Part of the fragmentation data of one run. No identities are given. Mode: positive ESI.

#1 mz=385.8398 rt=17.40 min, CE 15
> 70 %: [266.803]
30–70 %: [382.771	349.825	328.790	294.837	283.839	264.801	264.796	257.950	256.850	254.845	206.940	191.829]
10–30 %: [274.827]

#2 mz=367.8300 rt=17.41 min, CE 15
> 70 %: [303.838	204.834	171.861]
30–70 %: [312.803	310.804	289.803	271.142	246.080	233.834	225.751	191.832	174.885	143.864	113.977]

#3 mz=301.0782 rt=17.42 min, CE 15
> 70 %: [128.874]
30–70 %: [260.887	250.906	228.954	194.863	172.863	170.869	162.883	156.069	144.867	128.870]
10–30 %: [202.842	187.110	148.022]

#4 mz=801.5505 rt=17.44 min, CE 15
> 70 %: [510.232]
30–70 %: [767.528	752.227	667.636	662.601	652.194	616.291	512.801	488.792	343.163	342.982	299.176	254.959	203.213]

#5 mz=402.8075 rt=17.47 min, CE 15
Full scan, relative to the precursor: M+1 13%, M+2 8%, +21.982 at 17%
> 70 %: [385.879	369.819	344.798	344.783	339.789	309.807	288.765	240.109	238.881]
30–70 %: [305.163	292.789	280.334	279.822	160.925]

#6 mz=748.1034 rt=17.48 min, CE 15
> 70 %: [646.625	618.263	615.725	595.695	568.732	471.030	411.932]
30–70 %: [597.692	548.764	469.737	448.760	432.749	399.956	198.976]

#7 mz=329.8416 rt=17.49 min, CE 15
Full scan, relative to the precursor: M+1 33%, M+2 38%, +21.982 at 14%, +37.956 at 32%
> 70 %: [251.825	249.834	232.836	212.884]
30–70 %: [249.826	241.812	223.857	209.877	177.888	150.910	140.912	112.918	108.043	107.975]

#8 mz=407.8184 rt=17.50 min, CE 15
> 70 %: [298.808	235.995]
30–70 %: [367.815	327.771	326.796	280.791	264.805	264.798	263.800	215.782	204.832	204.824	188.935	178.019]

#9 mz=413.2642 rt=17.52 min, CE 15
> 70 %: [413.261	283.818]
30–70 %: [378.777	355.807	322.795	302.821	266.808	265.803	261.759	216.194	137.069]
10–30 %: [351.759	289.776	247.787]

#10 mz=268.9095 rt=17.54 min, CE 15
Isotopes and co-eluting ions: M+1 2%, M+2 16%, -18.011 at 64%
> 70 %: [171.855]
30–70 %: [229.894	228.793	216.858	215.141	210.884	208.821	192.876	188.911	172.903	160.916	117.026]
10–30 %: [198.926	193.005]

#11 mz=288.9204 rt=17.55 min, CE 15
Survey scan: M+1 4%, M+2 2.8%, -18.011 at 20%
> 70 %: [172.864	149.105	132.905]
30–70 %: [232.903	229.876	212.841	211.876	206.824	198.835	169.902	160.880	159.024	157.100	146.072]

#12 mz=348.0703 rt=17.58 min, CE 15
> 70 %: [204.832]
30–70 %: [136.062]
10–30 %: [285.879	285.843	266.833	222.843	220.830	156.889]
≤ 10 %: [248.831	238.925	231.262	203.927	196.820	143.928]

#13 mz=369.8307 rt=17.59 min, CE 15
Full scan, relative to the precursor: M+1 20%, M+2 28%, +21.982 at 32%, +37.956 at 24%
> 70 %: [352.821	324.941	311.840	297.853	193.879	167.177	125.072]
30–70 %: [310.769	284.748	268.328	267.871	266.882	249.827	206.899]

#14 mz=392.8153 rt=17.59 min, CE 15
> 70 %: [355.223	258.826	250.873]
30–70 %: [373.776	352.794	332.324	328.258	323.834	262.173	255.871	213.044	188.854	163.016	128.893]

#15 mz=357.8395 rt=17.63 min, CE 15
> 70 %: [293.835	234.867	232.850	191.147	147.111]
30–70 %: [325.850	321.949	321.831	281.802	252.959	251.831	246.804	229.883	224.905]

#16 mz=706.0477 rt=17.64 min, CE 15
> 70 %: [642.668	579.574]
30–70 %: [678.308	643.705	638.680	619.816	616.827	614.699	576.667	534.741	518.734	482.733	451.819	345.794]

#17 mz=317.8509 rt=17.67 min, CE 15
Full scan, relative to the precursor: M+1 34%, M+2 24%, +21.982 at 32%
> 70 %: [253.824	238.879	237.839	171.859]
30–70 %: [302.841	301.848	258.843	220.824	202.914	187.868	150.070	136.064	132.906	130.888]

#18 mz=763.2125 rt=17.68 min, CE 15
> 70 %: [745.122	694.013	652.587]
30–70 %: [673.264	659.606	644.498	599.821	589.721	588.685	581.702	512.791	484.003	417.095	214.011]

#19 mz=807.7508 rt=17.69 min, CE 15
> 70 %: [779.942]
30–70 %: [756.012	738.646	715.626	699.557	637.556	628.163	604.209	594.623	582.745	463.089	458.801	450.661	120.966]

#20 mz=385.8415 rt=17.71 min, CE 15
> 70 %: [252.840]
30–70 %: [305.846	293.803	277.829	270.788	264.804	227.983	116.027	113.049]
10–30 %: [295.848	291.982	285.857	206.821	158.888]

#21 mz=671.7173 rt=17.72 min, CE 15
> 70 %: [667.356	591.605	552.674	473.745	382.887	356.812]
30–70 %: [602.725	588.710	568.170	559.763	472.697	303.760	262.921	188.107]

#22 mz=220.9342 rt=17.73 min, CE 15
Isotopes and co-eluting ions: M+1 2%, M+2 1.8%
> 70 %: [150.913]
30–70 %: [194.556	132.903]

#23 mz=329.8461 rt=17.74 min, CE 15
> 70 %: [289.840	249.828	217.843	202.066]
30–70 %: [309.142	265.829	261.889	219.167	209.870	209.836	192.110	156.897	156.890	135.004]

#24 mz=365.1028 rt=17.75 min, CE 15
> 70 %: [309.847	300.771	260.833	257.844	203.833	143.060]
30–70 %: [365.108	265.831	252.833	222.919	216.956	212.890	210.873	185.044]

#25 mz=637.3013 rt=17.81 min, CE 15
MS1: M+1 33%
> 70 %: [460.685	457.749	413.258	411.795	368.033	257.954]
30–70 %: [543.832	494.132	401.288	344.867	344.857	326.751	244.740	234.892]

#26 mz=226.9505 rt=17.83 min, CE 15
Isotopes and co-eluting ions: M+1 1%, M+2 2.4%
> 70 %: [165.015]

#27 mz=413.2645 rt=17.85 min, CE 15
> 70 %: [413.260	367.839	322.761	283.799	266.802	266.287	264.809	264.788	161.028]
30–70 %: [338.761	316.798	264.800	260.770	198.998]

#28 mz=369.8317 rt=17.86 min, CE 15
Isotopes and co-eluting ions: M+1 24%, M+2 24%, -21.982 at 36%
> 70 %: [311.836	178.885]
30–70 %: [334.804	287.852	284.796	260.321	248.051	247.837	232.863	203.992	173.006	144.869	143.860	114.982]

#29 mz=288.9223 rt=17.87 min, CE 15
> 70 %: [260.904	211.868	193.891	126.877]
30–70 %: [268.785	256.867	250.971	236.879	230.887	203.010	178.903	170.895	136.904	128.868]

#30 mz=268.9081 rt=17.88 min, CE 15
> 70 %: [253.102	204.912	172.866]
30–70 %: [210.878	199.927	190.872	182.929	180.919	171.862	169.865	151.917	142.890	140.957	118.920]

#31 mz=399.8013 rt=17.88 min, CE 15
> 70 %: [348.123	336.820	326.808	318.764	250.840	233.830	168.983]
30–70 %: [322.753	321.760	298.808	294.826	259.857	243.779	218.914]

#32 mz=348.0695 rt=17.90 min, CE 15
> 70 %: [204.834]
30–70 %: [136.063]
10–30 %: [322.269	309.800	292.813	284.840	265.825	249.831	223.850	222.847	209.874	205.831	174.903	105.070]

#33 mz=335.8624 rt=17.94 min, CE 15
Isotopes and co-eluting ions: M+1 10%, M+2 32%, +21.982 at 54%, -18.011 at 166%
> 70 %: [279.055	207.250	206.903]
30–70 %: [301.842	288.827	262.826	251.831	207.842	202.835	190.850	171.873	169.999	154.020	136.980]

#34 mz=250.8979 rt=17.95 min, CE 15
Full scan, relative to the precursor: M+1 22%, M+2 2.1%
> 70 %: [123.013]
30–70 %: [192.981	168.923	150.913	149.907	108.080]

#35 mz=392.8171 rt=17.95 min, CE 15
> 70 %: [320.128	307.860	276.869	260.789	223.943	195.889	180.908	156.888]
30–70 %: [302.849	278.834	262.803	228.822	195.884	184.999]

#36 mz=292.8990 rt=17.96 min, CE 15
> 70 %: [209.872]
30–70 %: [255.875	232.826	217.832	210.885	162.835]
10–30 %: [227.881	207.828	190.874	185.041	170.877	167.107	162.830	156.924]

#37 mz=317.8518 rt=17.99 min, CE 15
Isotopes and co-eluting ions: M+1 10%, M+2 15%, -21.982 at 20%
> 70 %: [186.874]
30–70 %: [308.805	301.185	277.832	248.310	236.835	218.866	208.907	204.836	196.865	172.864	110.974]
10–30 %: [277.827	170.869]

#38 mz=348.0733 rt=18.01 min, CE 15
> 70 %: [204.833	136.062]
30–70 %: [222.842]
10–30 %: [271.858	258.836	249.838	248.823	246.837	229.859	212.825	207.129	183.820	157.898	115.056]

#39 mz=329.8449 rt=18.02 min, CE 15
> 70 %: [249.837]
30–70 %: [327.660	322.796	263.891	249.827	234.835	232.824	217.845	208.821	195.887	158.904	140.914	135.117	132.903]

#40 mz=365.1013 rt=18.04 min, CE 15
> 70 %: [300.844	277.194	257.857]
30–70 %: [330.836	309.794	242.173	214.888	203.867	203.051	174.898	173.874	114.990	114.854	110.958]

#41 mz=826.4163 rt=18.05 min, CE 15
> 70 %: [810.305	761.701	748.498	726.909	690.694	632.585	616.623	253.948	195.090]
30–70 %: [741.525	738.589	692.637	627.744	348.795]

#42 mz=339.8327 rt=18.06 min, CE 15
> 70 %: [282.809	254.840	204.833]
30–70 %: [295.992	262.864	249.889	245.846	233.858	208.895	206.820	173.834	171.859	164.886	127.904]

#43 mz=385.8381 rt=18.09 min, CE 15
> 70 %: [238.035	175.017	136.960]
30–70 %: [323.822	288.776	286.794	264.795	224.834	177.873	129.066	120.930	106.072	105.072	105.068]

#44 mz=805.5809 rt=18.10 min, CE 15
> 70 %: [758.599	718.161	703.196	461.799	316.237	136.063]
30–70 %: [790.654	724.614	694.980	592.328	568.744	560.994	343.254	237.141]

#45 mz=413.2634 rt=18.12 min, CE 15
> 70 %: [355.758	347.824	334.778	306.780	297.853	189.017]
30–70 %: [377.778	376.755	353.804	265.809	212.869	201.767	188.843	184.883]

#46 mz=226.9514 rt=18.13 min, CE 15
> 70 %: [197.232	184.097	132.908]
30–70 %: [180.160]

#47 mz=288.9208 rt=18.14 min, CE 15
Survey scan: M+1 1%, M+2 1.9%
> 70 %: [253.891	211.861	180.879	158.865	157.870]
30–70 %: [234.897	231.888	217.855	193.871	190.050	157.875	128.872]

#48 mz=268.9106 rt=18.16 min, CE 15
> 70 %: [209.874]
30–70 %: [213.075	211.881	210.882	210.876	206.900	189.047	175.101]
10–30 %: [224.911	189.868	182.938	163.934	140.964	116.932]

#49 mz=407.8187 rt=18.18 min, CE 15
> 70 %: [361.286	326.808	326.798	255.845	195.248]
30–70 %: [392.781	349.820	298.804	278.830	244.814	213.114	193.791	171.148	164.931]

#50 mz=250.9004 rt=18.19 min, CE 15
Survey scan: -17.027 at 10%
> 70 %: [218.071	199.587	168.548]

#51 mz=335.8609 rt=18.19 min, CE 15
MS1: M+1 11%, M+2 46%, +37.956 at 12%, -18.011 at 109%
> 70 %: [234.845	233.857]
30–70 %: [318.846	255.856	224.914	222.864	204.839	204.831	202.074	194.854	186.832	171.859	170.869	162.880]

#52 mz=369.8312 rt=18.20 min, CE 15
> 70 %: [281.008	247.839	234.834	204.831	194.898]
30–70 %: [312.791	293.831	286.874	260.782	258.836	238.871	234.869	188.038	168.932]

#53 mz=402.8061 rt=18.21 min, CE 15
> 70 %: [288.766	279.804	277.953	264.799]
30–70 %: [358.755	356.808	341.811	339.797	320.755	314.878	270.864	245.074	200.076	193.851]

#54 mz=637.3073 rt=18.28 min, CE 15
> 70 %: [546.480	528.659]
30–70 %: [603.658	547.697	507.824	505.732	493.758	492.666	466.713	449.960	365.792	364.789	134.064	113.034]

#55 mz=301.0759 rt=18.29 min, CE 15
> 70 %: [266.102	249.972	230.906	195.822]
30–70 %: [284.691	282.870	264.052	234.842	216.830	212.885	191.873	180.867	164.877	126.876]

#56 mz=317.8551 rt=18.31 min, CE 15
> 70 %: [116.931]
30–70 %: [279.213	256.811	252.844	233.834	229.861	207.110	200.939	187.865	174.880	173.870	136.058	133.951]
10–30 %: [115.053]

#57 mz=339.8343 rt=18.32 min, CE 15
> 70 %: [298.825	245.805	231.845]
30–70 %: [278.132	276.872	250.836	249.858	232.833	215.857	209.874	208.895	186.993	172.860	171.865]

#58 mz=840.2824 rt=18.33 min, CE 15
> 70 %: [832.081	780.773	752.206]
30–70 %: [774.595	762.834	760.797	759.604	667.566	622.226	581.588	580.299	577.565	557.717	536.735]

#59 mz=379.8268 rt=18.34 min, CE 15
> 70 %: [315.813	266.792]
30–70 %: [361.800	340.801	320.757	316.023	314.843	277.800	255.790	245.830	244.811	228.815	199.032	178.872]

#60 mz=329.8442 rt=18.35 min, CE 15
> 70 %: [287.851	250.825	249.831	231.821	167.920	158.924]
30–70 %: [311.216	291.866	232.829	217.849	210.872	200.835	196.891	161.063]

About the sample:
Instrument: Waters SYNAPT G2-S
